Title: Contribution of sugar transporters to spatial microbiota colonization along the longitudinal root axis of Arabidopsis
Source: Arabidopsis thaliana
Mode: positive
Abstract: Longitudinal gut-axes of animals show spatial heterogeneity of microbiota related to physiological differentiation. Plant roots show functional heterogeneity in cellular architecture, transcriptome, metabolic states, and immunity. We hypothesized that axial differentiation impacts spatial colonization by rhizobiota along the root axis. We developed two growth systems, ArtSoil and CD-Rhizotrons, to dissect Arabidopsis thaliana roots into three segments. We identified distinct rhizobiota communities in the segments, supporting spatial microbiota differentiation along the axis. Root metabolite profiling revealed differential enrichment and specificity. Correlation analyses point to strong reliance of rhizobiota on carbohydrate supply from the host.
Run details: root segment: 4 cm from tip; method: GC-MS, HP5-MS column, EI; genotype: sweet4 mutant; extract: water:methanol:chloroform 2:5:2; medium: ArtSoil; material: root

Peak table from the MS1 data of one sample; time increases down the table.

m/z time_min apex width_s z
153.0 13.27 4.2e3 2 -
142.0 13.27 4.0e3 2 -
114.0 13.27 3.2e3 2 -
88.0 13.27 3.1e3 2 -
144.0 13.27 2.5e3 3 -
90.0 13.27 2.3e3 2 -
140.0 13.27 2.1e3 2 -
185.1 13.27 5.3e3 2 -
62.0 13.27 2.0e3 2 -
174.1 13.28 8.0e3 2 -
271.2 13.36 4.8e3 2 1
174.0 13.37 2.2e3 2 -
295.0 13.39 2.6e3 2 -
305.1 13.39 2.6e3 2 -
189.0 13.41 2.6e3 3 -
205.1 13.42 1.1e4 2 1
217.1 13.42 1.0e4 2 1
394.2 13.42 3.9e3 2 1
333.1 13.42 2.3e3 2 -
319.1 13.42 2.8e3 2 1
221.0 13.42 2.0e3 4 -
116.1 13.42 1.1e4 2 -
103.0 13.42 7.1e3 3 -
101.0 13.42 4.2e3 3 -
161.1 13.43 4.6e3 2 1
104.0 13.43 1.7e3 3 -
259.1 13.49 5.5e3 3 1
349.2 13.49 5.1e3 2 1
187.0 13.50 1.9e3 4 -
171.1 13.51 1.4e4 2 1
243.1 13.51 1.4e4 2 -
186.1 13.51 5.0e3 2 -
307.1 13.52 1.6e4 2 1
334.1 13.52 1.5e4 2 -
191.0 13.52 9.5e3 2 -
293.1 13.52 1.2e4 2 -
221.1 13.52 8.3e3 2 -
393.2 13.52 7.3e3 2 -
305.1 13.52 6.9e3 2 -
335.1 13.52 6.5e3 2 1
